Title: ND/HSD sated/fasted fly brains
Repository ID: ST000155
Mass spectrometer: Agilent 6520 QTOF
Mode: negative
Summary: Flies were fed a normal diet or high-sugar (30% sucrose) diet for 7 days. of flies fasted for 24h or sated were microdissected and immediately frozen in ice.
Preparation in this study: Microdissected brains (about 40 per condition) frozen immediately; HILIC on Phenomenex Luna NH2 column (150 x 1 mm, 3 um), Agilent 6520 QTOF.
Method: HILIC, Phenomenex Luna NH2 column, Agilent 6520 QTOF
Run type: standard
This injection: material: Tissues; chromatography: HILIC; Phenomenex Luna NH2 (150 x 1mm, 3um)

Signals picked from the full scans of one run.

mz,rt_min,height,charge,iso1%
306.079,20.76,5.7e2,-,-
518.851,20.76,5.0e2,-,-
171.005,20.78,6.1e2,-,-
552.816,20.80,5.3e2,-,-
329.034,20.81,8.2e2,-,-
283.264,20.85,7.7e2,-,-
134.971,20.86,5.7e2,-,-
174.061,20.86,5.2e2,-,-
536.807,20.90,5.8e2,-,-
208.069,20.91,8.6e2,-,-
252.922,20.93,6.2e2,-,-
176.045,20.95,1.2e3,-,-
212.912,20.95,8.5e2,-,-
353.858,20.95,8.0e2,-,-
275.881,20.95,5.6e2,-,-
143.108,20.96,8.3e2,-,-
492.799,20.98,6.8e2,-,-
260.917,21.00,5.5e2,-,-
123.033,21.05,7.7e2,-,-
116.929,21.05,7.5e2,-,-
413.825,21.05,7.4e2,-,-
365.885,21.05,5.1e2,-,-
329.028,21.06,1.0e3,-,-
181.013,21.06,7.6e2,-,-
138.939,21.06,7.6e2,-,-
984.007,21.06,7.2e2,-,-
212.916,21.06,7.1e2,-,-
495.940,21.06,6.2e2,-,-
94.983,21.06,6.1e2,-,-
533.814,21.06,5.7e2,-,-
432.831,21.10,8.1e2,-,-
285.048,21.11,7.1e2,-,-
431.837,21.11,6.7e2,-,-
306.074,21.11,6.5e2,-,-
318.892,21.13,5.9e2,-,-
98.953,21.13,5.8e2,-,-
209.933,21.13,5.3e2,-,-
192.902,21.15,1.4e3,-,-
186.976,21.15,1.3e3,-,-
248.974,21.15,1.2e3,-,-
287.912,21.15,1.1e3,-,-
968.001,21.15,7.4e2,-,-
330.898,21.15,7.0e2,-,-
116.960,21.16,1.1e3,-,-
123.036,21.16,8.4e2,-,-
312.984,21.16,5.4e2,-,-
138.936,21.18,1.1e3,-,-
59.015,21.18,9.0e2,-,-
117.001,21.18,6.0e2,-,-
174.059,21.20,7.4e2,-,-
431.831,21.20,7.1e2,-,-
329.031,21.21,8.8e2,-,-
413.834,21.21,8.3e2,-,-
260.922,21.23,7.4e2,-,-
572.911,21.23,6.3e2,-,-
628.741,21.23,5.0e2,-,-
212.913,21.25,9.7e2,-,-
133.013,21.25,8.1e2,-,-
285.045,21.25,7.5e2,-,-
958.974,21.25,5.2e2,-,-
270.929,21.26,8.3e2,-,-
253.021,21.28,8.6e2,-,-
442.867,21.30,1.1e3,-,-
550.769,21.30,8.2e2,-,-
233.063,21.30,6.9e2,-,-
295.891,21.30,6.3e2,-,-
353.856,21.31,1.0e3,-,-
491.800,21.33,6.1e2,-,-
289.911,21.33,5.0e2,-,-
272.880,21.36,1.3e3,-,-
176.943,21.36,6.1e2,-,-
137.026,21.38,1.1e3,-,-
249.027,21.38,6.5e2,-,-
558.069,21.38,6.0e2,-,-
432.829,21.40,9.9e2,-,-
259.924,21.40,7.7e2,-,-
168.963,21.40,6.6e2,-,-
533.812,21.40,6.2e2,-,-
235.919,21.40,5.1e2,-,-
390.862,21.41,8.1e2,-,-
314.899,21.41,5.6e2,-,-
578.811,21.41,5.3e2,-,-
195.050,21.43,1.3e3,-,-
390.868,21.43,1.3e3,-,-
248.043,21.43,1.1e3,-,-
390.951,21.43,1.0e3,-,-
664.907,21.43,9.4e2,-,-
175.962,21.43,5.4e2,-,-
376.943,21.45,1.4e3,-,-
568.915,21.45,1.3e3,-,-
473.845,21.45,1.2e3,-,-
359.985,21.45,1.2e3,-,-
198.999,21.45,1.1e3,-,-
516.933,21.45,1.1e3,-,-
490.938,21.45,1.0e3,-,-
298.965,21.45,1.0e3,-,-
533.911,21.45,8.0e2,-,-
604.938,21.45,7.4e2,-,-
646.890,21.45,6.8e2,-,-
384.965,21.45,6.2e2,-,-
343.993,21.45,5.8e2,-,-
350.925,21.45,5.5e2,-,-
473.920,21.45,5.3e2,-,-
259.021,21.46,1.1e3,-,-
152.931,21.46,1.0e3,-,-
412.960,21.46,8.8e2,-,-
358.932,21.46,8.2e2,-,-
610.872,21.46,7.6e2,-,-
550.905,21.46,6.7e2,-,-
457.829,21.46,5.5e2,-,-
431.835,21.48,9.3e2,-,-
229.014,21.48,9.2e2,-,-
289.032,21.48,9.1e2,-,-
552.814,21.48,7.4e2,-,-
361.979,21.48,7.3e2,-,-
171.138,21.48,7.0e2,-,-
196.907,21.50,1.1e3,-,-
186.978,21.50,1.1e3,-,-
176.897,21.50,7.9e2,-,-
594.773,21.50,7.3e2,-,-
408.878,21.50,7.1e2,-,-
313.895,21.50,6.5e2,-,-
285.101,21.50,5.9e2,-,-
468.844,21.50,5.2e2,-,-
150.935,21.51,1.3e3,-,-
476.842,21.51,1.3e3,-,-
455.836,21.51,5.3e2,-,-
353.859,21.53,1.3e3,-,-
270.932,21.53,7.5e2,-,-
477.837,21.53,6.4e2,-,-
558.062,21.55,5.5e2,-,-
120.037,21.56,5.9e2,-,-
208.069,21.58,8.1e2,-,-
256.954,21.60,5.8e2,-,-
259.921,21.61,8.4e2,-,-
177.043,21.61,7.1e2,-,-
168.966,21.61,5.4e2,-,-
283.263,21.63,7.0e2,-,-
253.020,21.63,6.7e2,-,-
898.023,21.65,1.0e3,-,-
346.054,21.66,9.8e2,-,-
707.001,21.66,5.3e2,-,-
241.982,21.68,1.0e3,-,-
348.493,21.68,9.2e2,-,-
642.003,21.68,6.8e2,-,-
1031.976,21.68,5.5e2,-,-
580.906,21.70,1.1e3,-,-
406.942,21.70,1.0e3,-,-
697.995,21.70,8.5e2,-,-
695.936,21.70,8.5e2,-,-
94.981,21.70,7.1e2,-,-
540.054,21.70,6.4e2,-,-
899.033,21.70,5.9e2,-,-
858.001,21.70,5.8e2,-,-
272.958,21.71,1.2e3,-,-
679.969,21.71,9.7e2,-,-
408.009,21.71,7.7e2,-,-
784.148,21.71,5.6e2,-,-
807.994,21.71,5.3e2,-,-
186.974,21.73,1.3e3,-,-
374.970,21.73,1.2e3,-,-
348.498,21.73,1.0e3,-,-
290.965,21.73,9.1e2,-,-
339.490,21.73,7.9e2,-,-
414.875,21.73,7.4e2,-,-
213.002,21.73,6.5e2,-,-
67.021,21.73,6.4e2,-,-
158.928,21.73,5.6e2,-,-
958.972,21.73,5.2e2,-,-
528.924,21.75,6.1e2,-,-
370.530,21.78,6.8e2,-,-
983.996,21.80,9.4e2,-,-
155.060,21.81,1.0e3,-,-
508.944,21.81,9.5e2,-,-
283.265,21.81,7.6e2,-,-
78.959,21.81,6.9e2,-,-
94.983,21.81,6.6e2,-,-
417.097,21.81,5.7e2,-,-
185.987,21.83,1.2e3,-,-
377.012,21.83,1.1e3,-,-
174.058,21.83,1.1e3,-,-
179.029,21.83,9.8e2,-,-
270.937,21.83,9.0e2,-,-
522.890,21.85,1.4e3,1,34
206.968,21.85,1.3e3,-,-
456.966,21.85,1.3e3,-,-
442.864,21.85,1.1e3,-,-
96.970,21.85,9.5e2,-,-
152.045,21.85,7.9e2,-,-
300.919,21.85,7.3e2,-,-
210.984,21.85,6.7e2,-,-
445.912,21.85,6.3e2,-,-
235.919,21.85,5.1e2,-,-
460.875,21.86,9.7e2,-,-
365.940,21.86,9.2e2,-,-
556.856,21.86,8.3e2,-,-
520.839,21.86,8.0e2,-,-
538.846,21.86,6.6e2,-,-
600.867,21.86,5.4e2,-,-
175.953,21.86,5.1e2,-,-
478.883,21.88,1.4e3,-,-
508.949,21.88,9.7e2,-,-
443.915,21.88,9.3e2,-,-
300.017,21.88,8.2e2,-,-
155.094,21.88,5.1e2,-,-
558.061,21.88,5.1e2,-,-
436.928,21.90,1.1e3,-,-
312.973,21.90,9.6e2,-,-
123.035,21.90,7.3e2,-,-
98.953,21.90,5.3e2,-,-
198.954,21.90,5.1e2,-,-
212.910,21.91,9.7e2,-,-
295.887,21.91,5.6e2,-,-
420.919,21.93,8.3e2,-,-
420.913,21.95,8.4e2,-,-
388.910,21.95,5.0e2,-,-
167.024,21.96,1.2e3,-,-
419.915,21.96,1.2e3,-,-
574.871,21.96,1.1e3,-,-
330.904,21.96,1.0e3,-,-
272.880,21.96,8.7e2,-,-
260.917,21.96,7.0e2,-,-
457.832,21.96,6.1e2,-,-
330.848,21.96,5.6e2,-,-
514.903,21.98,9.0e2,-,-
322.932,21.98,6.6e2,-,-
592.878,21.98,5.2e2,-,-
1031.984,22.00,5.2e2,-,-
150.937,22.01,1.4e3,-,-
414.870,22.01,1.4e3,-,-
171.140,22.01,6.6e2,-,-
177.039,22.01,6.6e2,-,-
594.776,22.01,6.1e2,-,-
575.871,22.01,5.2e2,-,-
285.048,22.03,8.1e2,-,-
115.078,22.03,6.4e2,-,-
120.038,22.03,5.6e2,-,-
491.802,22.05,6.3e2,-,-
352.995,22.05,6.3e2,-,-
209.066,22.05,5.3e2,-,-
196.904,22.06,1.2e3,-,-
330.999,22.06,5.8e2,-,-
491.799,22.06,5.7e2,-,-
283.267,22.06,5.1e2,-,-
476.837,22.08,1.3e3,1,33
997.013,22.08,5.5e2,-,-
272.884,22.10,1.1e3,-,-
366.889,22.10,8.4e2,-,-
143.109,22.10,7.5e2,-,-
295.888,22.10,7.3e2,-,-
138.936,22.11,1.1e3,-,-
253.021,22.11,7.4e2,-,-
235.923,22.11,5.3e2,-,-
235.181,22.11,5.2e2,-,-
212.914,22.13,9.3e2,-,-
432.831,22.13,8.0e2,-,-
152.933,22.13,7.9e2,-,-
174.058,22.13,7.5e2,-,-
628.748,22.13,6.5e2,-,-
494.941,22.13,6.1e2,-,-
330.900,22.15,7.0e2,-,-
114.926,22.16,1.2e3,-,-
309.505,22.16,1.0e3,-,-
330.905,22.16,8.5e2,-,-
552.814,22.16,8.2e2,-,-
289.032,22.16,5.1e2,-,-
254.902,22.20,5.6e2,-,-
141.016,22.20,5.5e2,-,-
270.933,22.21,8.4e2,-,-
177.042,22.21,6.9e2,-,-
416.867,22.21,5.6e2,-,-
881.023,22.21,5.2e2,-,-
403.903,22.23,5.6e2,-,-
259.921,22.25,8.7e2,-,-
157.938,22.25,8.4e2,-,-
235.916,22.25,6.8e2,-,-
287.914,22.25,6.2e2,-,-
557.863,22.25,5.7e2,-,-
426.900,22.26,1.2e3,-,-
460.871,22.26,1.1e3,1,41
228.943,22.26,1.1e3,-,-
348.926,22.26,9.0e2,-,-
378.988,22.26,7.1e2,-,-
504.876,22.26,6.8e2,-,-
152.931,22.26,6.3e2,-,-
276.875,22.26,5.7e2,-,-
436.877,22.26,5.3e2,-,-
285.098,22.28,1.0e3,-,-
362.047,22.28,1.0e3,-,-
497.894,22.28,6.5e2,-,-
236.912,22.28,6.5e2,-,-
204.931,22.28,5.9e2,-,-
121.130,22.31,1.3e3,-,-
248.970,22.31,9.7e2,-,-
171.139,22.31,7.9e2,-,-
94.982,22.33,1.1e3,-,-
552.806,22.33,7.5e2,-,-
115.076,22.33,6.0e2,-,-
176.045,22.35,1.3e3,-,-
556.860,22.35,1.0e3,-,-
634.837,22.35,6.5e2,-,-
98.952,22.35,5.7e2,-,-
138.935,22.36,1.3e3,-,-
152.932,22.38,9.1e2,-,-
312.978,22.38,8.9e2,-,-
259.017,22.38,5.5e2,-,-
212.914,22.40,1.2e3,-,-
440.869,22.40,7.4e2,-,-
253.020,22.41,7.3e2,-,-
533.815,22.41,5.6e2,-,-
413.824,22.43,1.1e3,-,-
612.784,22.43,7.6e2,-,-
983.999,22.43,6.4e2,-,-
350.854,22.43,6.2e2,-,-
494.938,22.45,7.3e2,-,-
289.911,22.45,5.9e2,-,-
290.908,22.45,5.0e2,-,-
272.880,22.46,1.4e3,-,-
287.911,22.46,1.2e3,-,-
491.806,22.46,7.0e2,-,-
260.920,22.48,7.6e2,-,-
196.994,22.48,6.2e2,-,-
141.017,22.48,5.6e2,-,-
457.836,22.48,5.2e2,-,-
275.880,22.50,9.1e2,-,-
174.058,22.50,7.7e2,-,-
330.849,22.51,7.1e2,-,-
330.904,22.53,1.3e3,-,-
117.012,22.53,8.4e2,-,-
177.039,22.53,6.5e2,-,-
442.869,22.55,8.3e2,-,-
193.052,22.55,6.1e2,-,-
413.874,22.55,6.1e2,-,-
402.997,22.55,5.4e2,-,-
116.963,22.56,1.4e3,-,-
270.930,22.56,9.2e2,-,-
211.918,22.56,5.8e2,-,-
120.037,22.56,5.8e2,-,-
289.907,22.58,6.5e2,-,-
235.919,22.58,6.4e2,-,-
295.891,22.58,5.7e2,-,-
275.103,22.58,5.5e2,-,-
431.832,22.60,9.7e2,-,-
442.864,22.60,9.4e2,-,-
329.031,22.60,6.4e2,-,-
129.018,22.60,5.6e2,-,-
365.889,22.61,6.6e2,-,-
254.908,22.61,5.6e2,-,-
212.913,22.63,1.3e3,-,-
318.887,22.63,8.1e2,-,-
390.868,22.63,6.0e2,-,-
143.107,22.65,9.4e2,-,-
253.020,22.66,1.0e3,-,-
312.980,22.68,9.2e2,-,-
322.933,22.70,8.0e2,-,-
332.897,22.70,5.6e2,-,-
137.935,22.71,1.2e3,-,-
117.016,22.71,6.3e2,-,-
248.872,22.71,6.1e2,-,-
352.995,22.71,6.0e2,-,-
233.060,22.73,7.8e2,-,-
330.845,22.73,5.6e2,-,-
672.752,22.73,5.5e2,-,-
373.862,22.75,5.9e2,-,-
229.012,22.75,5.3e2,-,-
415.874,22.76,8.9e2,-,-
440.874,22.76,7.5e2,-,-
577.817,22.76,5.8e2,-,-
468.846,22.76,5.8e2,-,-
120.039,22.76,5.5e2,-,-
129.020,22.76,5.5e2,-,-
330.903,22.78,1.3e3,1,36
431.837,22.78,1.0e3,-,-
400.903,22.78,8.3e2,-,-
235.916,22.78,7.9e2,-,-
630.772,22.78,6.6e2,-,-
496.892,22.78,6.2e2,-,-
177.037,22.78,6.1e2,-,-
123.033,22.78,5.2e2,-,-
272.882,22.80,1.0e3,-,-
318.890,22.80,9.9e2,-,-
500.835,22.80,6.2e2,-,-
408.011,22.81,1.4e3,1,30
158.926,22.81,1.4e3,-,-
244.953,22.81,1.2e3,-,-
372.969,22.81,1.2e3,-,-
518.844,22.81,1.2e3,-,-
737.928,22.81,1.0e3,-,-
413.871,22.81,1.0e3,-,-
619.928,22.81,6.5e2,-,-
641.940,22.81,6.4e2,-,-
414.971,22.81,6.2e2,-,-
685.951,22.81,5.7e2,-,-
558.060,22.81,5.4e2,-,-
563.963,22.83,1.1e3,-,-
294.991,22.83,9.8e2,-,-
416.872,22.83,9.2e2,-,-
408.879,22.83,9.0e2,-,-
554.819,22.83,7.3e2,-,-
607.976,22.83,6.1e2,-,-
